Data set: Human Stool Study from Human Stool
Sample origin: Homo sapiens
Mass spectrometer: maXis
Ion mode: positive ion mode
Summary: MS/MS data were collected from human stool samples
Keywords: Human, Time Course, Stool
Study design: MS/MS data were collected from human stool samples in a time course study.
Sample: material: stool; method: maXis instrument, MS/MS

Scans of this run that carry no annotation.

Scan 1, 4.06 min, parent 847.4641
S 30-100%	847.4675
W 0-10%	133.0878,219.1193,244.1250,247.0711,283.1773,470.1443,827.4833,844.4005,845.4536

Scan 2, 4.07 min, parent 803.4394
S 30-100%	803.4387
W 0-10%	133.0881,155.0734,180.1110,229.1562,243.1306,244.1341,272.1259,343.1132,381.1361

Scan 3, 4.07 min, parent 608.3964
S 30-100%	133.0883,177.1143
M 10-30%	221.1409,591.3692
W 0-10%	134.0887,265.1656,309.1945,371.2179,592.3693,608.4011

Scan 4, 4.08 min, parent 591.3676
S 30-100%	120.0843,133.0889,177.1146,215.1442,229.1261
M 10-30%	134.0921,159.0871,175.0993,221.1345,327.1465

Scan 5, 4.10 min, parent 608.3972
S 30-100%	133.0882,177.1125,303.1790,591.3597
M 10-30%	120.0840,148.0779,180.1054,205.0987,221.1391,245.1165

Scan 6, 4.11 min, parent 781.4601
S 30-100%	133.0883,155.0709,177.1124,180.1072,195.1230,199.1017,243.1273,287.1527
M 10-30%	239.1548,331.1829

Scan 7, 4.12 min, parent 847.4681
S 30-100%	847.4672
W 0-10%	115.0880,126.0757,133.0898,177.1125,180.1004,199.1053,243.1306,826.4791,845.3965

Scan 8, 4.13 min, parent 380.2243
S 30-100%	120.0829
M 10-30%	176.1084,219.1539
W 0-10%	103.0556,121.0858,186.0938,187.1484,221.1289,233.1572,279.1749

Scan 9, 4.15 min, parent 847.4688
S 30-100%	847.4696
W 0-10%	133.0884,178.1187,199.0991,243.1251,244.1326,287.1540,332.1761,432.2195,826.4913

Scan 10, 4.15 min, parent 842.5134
S 30-100%	133.0877,177.1150,199.0990,243.1274,287.1538,825.4855
M 10-30%	137.0616,155.0734,331.1815,826.4907

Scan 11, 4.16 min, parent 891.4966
S 30-100%	891.4941
W 0-10%	138.0555,141.0678,244.1320,271.0580,276.1074,331.1679,331.1899,434.2516,753.7956

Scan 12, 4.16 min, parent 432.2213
S 30-100%	273.1265,410.2069,432.2201
M 10-30%	233.0754,255.1173,274.1307,277.0994,388.1953,410.7088
W 0-10%	189.0486

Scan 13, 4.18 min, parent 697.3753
S 30-100%	697.3761
W 0-10%	120.0856,133.0891,185.1398,223.1666,311.1278,373.2154,401.2014,427.1369,695.2821

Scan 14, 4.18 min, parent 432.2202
S 30-100%	273.1281,410.2050,432.2202
M 10-30%	159.0969,180.1037,207.0608,233.0734,277.1069,388.1935,410.7071

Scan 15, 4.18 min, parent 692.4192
S 30-100%	120.0837,133.0873,137.0621,155.0731,177.1173,201.1241,213.1281,675.3860,676.3956,690.2308

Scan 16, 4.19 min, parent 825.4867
S 30-100%	133.0884,177.1147,199.0995,243.1257,287.1529,288.1569
M 10-30%	111.0463,131.0735,155.0731,331.1817

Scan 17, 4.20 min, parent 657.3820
S 30-100%	657.3811
W 0-10%	136.0773,151.0446,164.0796,180.1056,181.0484,182.0835,201.1286,215.1465,654.3412

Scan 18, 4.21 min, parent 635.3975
S 30-100%	133.0874,164.0754,177.1125,182.0859,283.1485,291.1742,309.1779,311.1483,315.1368,452.2248

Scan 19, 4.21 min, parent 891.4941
S 30-100%	891.4984
W 0-10%	133.0887,178.1181,180.1107,182.0831,215.1439,227.0965,245.1366,287.1553,889.4140

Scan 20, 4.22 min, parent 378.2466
S 30-100%	120.0838,166.0865,180.1051,185.1696,279.1770
M 10-30%	168.1052,183.1504,263.1389,266.1236,271.0909

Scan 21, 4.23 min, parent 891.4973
S 30-100%	891.4991
W 0-10%	133.0874,156.0813,178.1204,182.0851,199.0983,243.1268,244.1299,331.1787,457.2747

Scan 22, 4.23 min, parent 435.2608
S 30-100%	99.0475,111.0464,112.0507,133.0884,137.0614,155.0725,199.0983,239.1846,243.1245,287.1528

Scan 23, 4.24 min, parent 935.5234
S 30-100%	935.5266
W 0-10%	133.0891,164.0749,178.1185,243.1236,277.1387,287.1584,375.1939,517.1374,902.2394

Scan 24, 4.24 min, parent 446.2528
S 30-100%	111.0453,120.0834,155.0732,173.0804,188.0769,217.1088,287.1519,305.1669,349.1873,393.2141

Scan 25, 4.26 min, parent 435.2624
S 30-100%	111.0460,120.0837,133.0879,137.0597,155.0729,188.0724,195.1261,199.1009,263.1417,296.1569

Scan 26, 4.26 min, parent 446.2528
S 30-100%	111.0458,133.0891,180.1064,185.1701,199.0997,217.1104,243.1297,305.1631,349.1902,393.2202

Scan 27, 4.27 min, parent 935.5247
S 30-100%	935.5266
W 0-10%	133.0917,155.0729,168.1012,245.1196,301.1201,305.1881,449.2110,582.1903,593.2855

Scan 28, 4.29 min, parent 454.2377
S 30-100%	454.2366
M 10-30%	111.0476,207.0600,210.1156,229.1603,277.1043,349.1915,410.2073,432.2233,432.7327

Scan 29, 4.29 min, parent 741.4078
S 30-100%	741.4094
W 0-10%	120.0842,136.0788,169.1396,181.1102,229.1597,321.1957,352.1708,359.1729,494.2751

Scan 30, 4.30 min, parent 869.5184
S 30-100%	111.0455,133.0895,177.1159,199.0994,243.1287,244.1317,287.1524,331.1860
M 10-30%	155.0732,283.1835
